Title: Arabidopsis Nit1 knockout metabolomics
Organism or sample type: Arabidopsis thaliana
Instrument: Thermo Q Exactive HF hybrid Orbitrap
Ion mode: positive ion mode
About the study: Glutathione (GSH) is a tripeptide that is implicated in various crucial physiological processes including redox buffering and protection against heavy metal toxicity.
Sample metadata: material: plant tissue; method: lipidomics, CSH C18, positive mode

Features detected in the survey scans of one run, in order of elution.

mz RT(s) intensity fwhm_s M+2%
375.2688 112 5.8e5 2 -
700.4557 112 5.3e5 5 -
812.5090 112 5.6e5 5 -
141.0006 112 3.1e6 16 -
424.3640 112 6.2e5 3 -
565.2311 113 7.3e5 3 -
275.2585 113 7.3e5 3 -
292.2848 113 5.8e5 3 -
130.1593 113 4.8e6 4 -
986.6007 113 3.9e6 2 25
125.5767 113 3.8e6 3 -
189.1123 113 3.2e6 2 -
125.5796 113 2.7e6 2 -
553.3281 113 2.6e6 3 -
586.4115 113 2.2e6 2 -
132.5843 113 2.1e6 3 -
558.3799 113 1.8e6 3 -
121.3200 113 1.6e6 2 -
572.3582 113 1.5e6 3 -
132.5876 113 1.4e6 3 -
467.2794 113 1.4e6 3 -
171.1018 113 1.3e6 2 -
666.4356 113 1.3e6 2 -
125.8274 113 1.3e6 2 -
516.3336 113 1.1e6 3 -
121.3229 113 1.1e6 2 -
149.0969 113 1.0e6 3 -
336.3114 113 1.0e6 2 -
351.1806 113 9.7e5 3 -
1007.5295 113 9.4e5 2 -
125.8304 113 8.9e5 2 -
670.3409 113 8.5e5 2 -
380.3366 113 7.3e5 3 -
319.1909 113 6.9e5 2 -
132.8352 113 6.8e5 3 -
575.2610 113 6.7e5 2 -
544.3646 113 6.7e5 3 -
640.3975 113 5.8e5 3 -
247.1669 113 5.2e5 168 -
544.3394 113 5.2e5 4 72
121.5709 113 5.2e5 2 -
336.3263 113 5.0e5 4 -
133.1013 114 2.3e6 3 -
435.2892 114 1.1e6 3 -
770.4618 116 6.6e5 3 -
163.1330 117 1.4e6 11 -
574.4115 118 3.8e6 3 9
602.4433 118 3.4e6 2 8
579.3666 118 3.3e6 3 6
479.3527 118 1.0e6 3 -
539.3738 118 6.9e5 3 -
393.2794 118 6.6e5 4 -
820.4746 118 4.9e5 3 -
337.2013 119 5.0e6 3 3
986.6007 119 2.3e6 2 29
529.3280 119 1.7e6 3 -
189.1124 119 1.3e6 3 -
149.0963 119 8.8e5 2 -
133.1013 119 8.5e5 3 -
565.2312 119 8.2e5 3 25
1007.5294 119 7.4e5 3 33
121.3201 119 6.5e5 3 -
467.2795 119 5.3e5 3 -
171.1019 119 5.0e5 3 -
575.2605 119 5.0e5 3 -
121.3229 119 4.8e5 3 -
285.2217 120 1.1e6 3 -
786.4931 121 5.5e5 4 21
439.3577 121 1.3e6 2 -
618.4247 121 6.0e5 14 -
377.2666 122 5.0e5 2 -
259.2060 123 3.7e6 3 -
500.3015 123 7.1e5 2 -
756.4453 123 6.3e5 3 14
617.4210 123 1.3e6 15 -
704.4873 124 3.5e6 3 10
502.3169 124 2.8e6 3 6
479.3528 126 2.2e6 2 6
537.3559 126 1.9e6 2 -
560.4322 126 8.8e5 2 -
623.4081 127 3.5e6 4 10
255.2322 127 6.9e5 3 -
524.3720 127 5.3e5 3 -
379.2386 127 1.2e6 3 -
407.2699 127 7.2e5 3 -
646.4846 128 5.8e5 4 -
309.3268 128 4.8e5 3 -
360.3630 128 3.9e6 2 3
377.2667 129 3.9e6 2 2
372.3113 129 1.3e6 2 -
355.2848 129 6.8e5 3 -
662.4403 130 4.0e6 3 9
684.4224 130 1.2e6 3 10
706.4042 130 6.8e5 3 -
565.4050 130 3.3e6 3 9
530.3134 130 9.0e5 3 -
181.1225 131 1.5e6 3 -
544.3272 132 6.5e5 2 -
991.5563 132 1.0e6 2 23
337.2015 132 8.9e5 3 -
523.2466 133 7.3e5 4 -
720.4828 133 1.5e6 4 9
581.3999 135 5.3e5 3 -
650.4405 135 1.1e6 5 10
482.4060 136 5.7e5 3 -
623.4081 136 5.2e6 3 11
544.3278 136 3.4e6 2 7
646.4845 136 1.0e6 3 -
572.3595 136 8.0e5 2 -
260.2378 136 7.4e5 3 -
438.3795 137 9.0e5 3 -
681.3668 137 5.1e5 3 36
181.1225 137 3.5e6 3 -
599.4107 137 2.0e6 6 -
427.3036 137 9.5e5 3 -
801.4770 137 7.6e5 3 18
256.2638 138 3.0e6 3 -
394.3533 138 1.1e6 3 -
350.3270 138 9.2e5 3 -
700.4175 138 6.9e5 3 -
530.3486 138 3.6e6 4 7
678.4355 138 1.8e6 3 7
502.3170 138 9.6e5 3 -
387.2799 138 8.2e5 3 -
163.1331 139 1.5e6 27 -
420.3324 139 1.0e6 3 -
814.5240 139 6.8e5 4 16
214.1057 140 4.9e5 12 -
301.1414 141 2.4e6 12 -
259.1478 141 5.6e5 6 -
236.0741 141 8.8e5 97 -
1064.3466 142 7.2e5 14 -
646.4844 142 5.1e5 3 -
702.4720 143 7.9e5 7 -
563.2664 143 7.2e5 4 -
799.4614 143 5.3e5 3 -
424.2640 143 1.7e6 3 3
617.4209 143 1.5e6 5 12
283.2059 143 1.2e6 3 -
681.3673 143 8.0e5 4 35
150.3534 143 6.7e5 3 -
181.1225 144 3.9e6 3 -
599.4106 144 2.8e6 4 -
923.6174 144 1.1e6 3 -
360.3476 144 9.5e5 3 -
315.2898 144 6.8e5 2 -
645.4162 144 5.6e5 3 -
528.2958 144 4.9e5 2 -
772.4769 144 1.4e6 3 22
794.4595 144 5.7e5 3 -
822.4907 145 1.9e6 3 12
1063.8451 145 6.3e5 13 -
497.3632 146 1.4e6 2 -
415.3002 147 2.2e6 3 6
433.3108 147 5.5e5 3 -
572.3596 147 5.2e5 3 -
527.3014 147 5.3e5 4 -
284.3316 147 2.9e6 3 2
313.2742 147 7.5e5 3 -
680.4877 149 2.2e6 3 8
282.2797 149 5.1e5 3 -
654.3333 150 1.0e6 2 -
682.3650 150 6.3e5 3 -
131.1626 150 6.0e5 13 -
376.3192 150 5.7e5 3 -
758.4619 151 1.9e6 3 11
163.1331 151 1.4e6 8 -
354.3373 151 1.4e6 3 -
399.3951 151 5.9e5 3 -
513.3584 151 1.8e6 2 -
565.4051 151 1.5e6 3 -
181.1226 151 1.2e6 3 -
312.2902 151 7.6e5 2 -
535.3405 151 6.5e5 2 -
848.5068 152 5.9e5 4 16
356.3530 153 5.9e5 4 -
558.3436 154 1.1e6 3 -
1064.0963 154 8.2e5 5 -
483.2254 154 7.4e5 4 -
415.2374 154 6.5e5 5 -
527.3013 154 5.3e5 3 -
1064.5972 154 5.1e5 5 -
683.5449 154 1.3e6 3 9
421.2547 154 8.0e5 4 -
544.4372 154 5.1e5 2 -
313.2742 155 1.4e6 3 -
481.3685 155 1.3e6 3 -
745.5153 155 7.3e5 3 -
802.5241 155 7.2e5 3 -
421.3471 155 7.1e5 3 -
521.3613 155 5.2e5 2 -
660.4226 155 2.8e6 3 7
348.3115 156 4.4e6 3 2
682.4043 156 9.8e5 3 -
679.4195 157 3.7e6 3 10
674.4642 157 3.2e6 3 13
702.4970 157 6.9e5 3 -
695.3936 157 5.5e5 3 -
150.3536 158 8.0e5 3 -
285.2218 158 7.2e5 4 -
150.3575 158 5.3e5 3 -
806.4592 158 1.7e6 3 15
828.4409 158 8.4e5 3 -
696.4824 159 1.4e6 3 11
484.3064 160 3.8e6 4 6
783.4668 161 6.8e5 3 -
554.3853 161 6.1e5 5 -
457.3295 162 7.0e5 3 -
282.2220 162 5.0e5 3 -
467.2801 163 2.8e6 5 5
512.3380 163 2.1e6 5 7
319.1909 163 1.3e6 5 -
489.2620 163 1.0e6 3 -
503.2566 164 2.9e6 3 28
548.3149 164 1.9e6 3 32
590.3619 164 5.7e5 3 32
408.3689 164 5.7e5 2 -
600.4179 165 4.5e6 4 -
324.2175 165 4.4e6 44 -
623.4082 165 3.7e6 4 10
676.4176 165 2.1e6 2 7
646.4846 165 1.2e6 3 -
565.4050 165 1.2e6 4 -
484.3066 165 1.1e6 2 -
639.4051 165 9.9e5 4 -
698.3995 165 9.8e5 2 -
790.5250 165 8.7e5 3 -
181.1225 165 8.5e5 4 -
364.3428 165 6.2e5 2 -
379.2827 166 5.6e5 4 -
520.3696 167 5.5e5 3 -
599.4108 169 4.1e6 3 -
473.4324 169 9.7e5 3 -
270.2433 170 3.6e6 3 -
748.4775 170 2.7e6 3 10
244.1913 170 1.4e6 3 -
227.2122 170 9.1e5 2 -
208.1701 170 8.7e5 3 -
770.4597 170 8.6e5 3 14
430.3649 170 7.7e5 3 -
209.1542 170 7.2e5 3 -
250.1782 170 6.6e5 3 -
792.4416 170 5.1e5 3 -
211.1699 170 5.0e5 2 -
193.1591 170 4.9e5 3 -
572.3601 171 5.0e5 2 -
379.2826 172 8.1e5 4 -
567.4211 172 7.9e5 3 -
776.5088 172 1.2e6 2 24
150.3537 172 6.7e5 2 -
554.1774 172 6.6e5 2 28
467.2801 173 5.0e6 3 6
319.1910 173 2.8e6 2 -
512.3382 173 2.1e6 3 -
489.2621 173 1.7e6 3 -
824.5460 173 1.2e6 3 14
636.4247 173 1.2e6 4 11
583.4375 174 5.7e5 4 -
797.5250 174 8.0e5 4 -
214.1020 175 1.1e6 58 -
503.2567 175 8.8e5 3 29
1071.6398 175 5.3e5 2 33
796.5216 176 1.8e6 4 -
802.5242 176 9.2e5 2 13
325.2210 176 7.9e5 32 -
302.1450 176 6.2e5 18 -
760.4770 176 6.2e5 3 18
757.4675 176 5.3e5 2 -
439.3577 177 6.5e5 2 -
734.4614 177 6.1e5 2 -
716.4859 177 5.6e5 3 -
850.5219 177 2.8e6 2 12
283.2635 177 1.6e6 2 -
794.5347 177 1.4e6 4 -
467.2798 177 8.1e5 4 -
328.3216 177 5.3e5 3 -
518.3697 177 5.1e5 3 -
600.4177 178 3.9e6 3 -
778.5111 178 1.3e6 3 -
181.1225 178 1.1e6 3 -
150.3536 178 1.1e6 3 -
544.3644 178 7.6e5 3 -
150.3575 178 7.5e5 2 -
227.2121 178 7.4e5 2 -
491.3527 178 5.0e5 2 -
150.6044 178 4.9e5 3 -
226.1805 178 4.4e6 2 -
270.2432 178 2.8e6 3 -
473.4322 178 1.0e6 2 -
430.3645 178 7.3e5 2 -
193.1590 178 7.2e5 3 -
208.1701 178 6.7e5 2 -
211.1697 178 5.9e5 3 -
209.1540 178 5.8e5 2 -
408.3091 179 5.1e6 2 3
310.3109 179 7.0e5 2 -
1154.0048 180 4.5e6 2 -
1161.3314 180 4.8e5 2 -
801.4778 180 4.5e6 4 13
345.3006 180 4.3e6 2 -
362.3271 180 3.6e6 2 -
796.5214 180 2.6e6 2 13
810.5295 180 2.4e6 4 15
599.4104 180 1.6e6 5 -
986.6068 180 1.2e6 3 17
975.5663 180 1.1e6 6 15
327.2899 180 9.8e5 2 -
711.5763 180 9.2e5 2 -
435.2703 180 8.5e5 3 -
350.2547 180 7.1e5 118 -
792.5192 180 2.0e6 2 -
991.5622 180 1.8e6 4 16
503.2568 180 1.4e6 2 29
284.2952 180 6.8e5 2 -
544.3641 181 1.2e6 2 -
783.4672 181 4.4e6 2 -
830.4573 181 1.9e6 2 13
845.5038 181 1.6e6 2 -
840.5486 181 5.0e5 2 -
214.0779 182 1.5e6 9 -
214.0804 182 1.3e6 17 -
973.5514 182 9.2e5 4 -
259.1478 182 6.0e5 3 -
214.0743 182 5.3e5 33 -
699.4675 182 5.3e5 2 -
131.1626 183 8.7e5 26 -
748.4767 183 5.1e5 2 -
1059.8453 183 8.1e5 8 -
586.3748 183 6.6e5 2 -
1060.0972 184 9.1e5 13 -
918.6625 184 6.5e5 2 -
150.3536 184 6.5e5 3 -
1076.9015 184 4.6e6 3 -
467.2800 184 1.3e6 2 -
181.1225 184 1.0e6 3 -
311.2374 185 4.8e6 2 -
1084.2313 185 6.4e5 3 -
780.5272 185 1.6e6 2 16
422.3844 185 7.3e5 2 -
455.3350 186 5.0e6 2 4
379.2637 186 2.9e6 2 -
600.4174 186 2.6e6 5 -
599.4106 186 2.5e6 2 -
450.3796 186 1.4e6 2 -
363.2688 186 1.1e6 2 -
854.5564 186 6.3e5 4 -
340.3946 186 5.3e5 2 -
478.4109 186 4.8e5 2 -
378.3584 186 8.4e5 2 -
301.1414 187 3.1e6 9 -
437.3427 187 9.1e5 2 -
440.7892 187 5.0e5 3 -
1060.3478 188 1.0e6 10 -
441.3942 188 6.9e5 2 -
641.4035 188 5.6e5 2 -
479.2519 189 2.0e6 3 37
567.4206 189 1.9e6 2 8
754.4667 189 1.3e6 2 -
788.5439 189 8.4e5 3 -
812.5050 189 7.6e5 2 -
636.4490 189 6.1e5 2 -
387.2800 189 4.9e5 2 -
819.5970 189 4.3e6 3 13
236.1679 189 1.9e6 56 -
489.2807 189 1.7e6 4 -
483.2635 189 8.6e5 3 -
708.5189 189 7.6e5 2 -
140.0684 189 7.3e5 2 -
786.5286 189 6.8e5 3 -
655.4190 189 6.7e5 3 -
405.3193 189 6.2e5 2 -
811.4980 189 6.1e5 1 -
814.5569 189 5.4e5 3 -
826.5606 190 5.2e6 2 17
437.2669 190 4.0e6 3 8
783.4666 190 2.5e6 2 -
623.4081 190 2.0e6 9 -
485.3609 190 1.8e6 2 -
214.0740 190 8.3e5 4 -
778.5097 190 6.9e5 3 -
1148.6735 190 1.8e6 2 -
463.3791 190 8.2e5 3 -
428.7889 191 8.4e5 3 -
844.4960 191 6.8e5 2 -
567.4421 191 5.5e5 2 -
650.4639 191 5.5e5 2 -
420.7916 191 5.3e5 4 -
826.5209 191 1.7e6 2 -
849.4535 191 5.8e5 2 -
852.5765 192 2.9e6 3 14
822.5659 192 2.2e6 4 13
413.2668 192 1.3e6 5 -
803.4931 192 6.9e5 3 -
359.3161 192 5.1e5 2 -
600.4178 192 4.9e6 5 -
828.4944 192 4.3e6 2 17
523.3613 192 2.3e6 2 -
918.6628 192 2.0e6 2 -
599.4108 192 1.8e6 4 -
518.4060 192 1.5e6 2 -
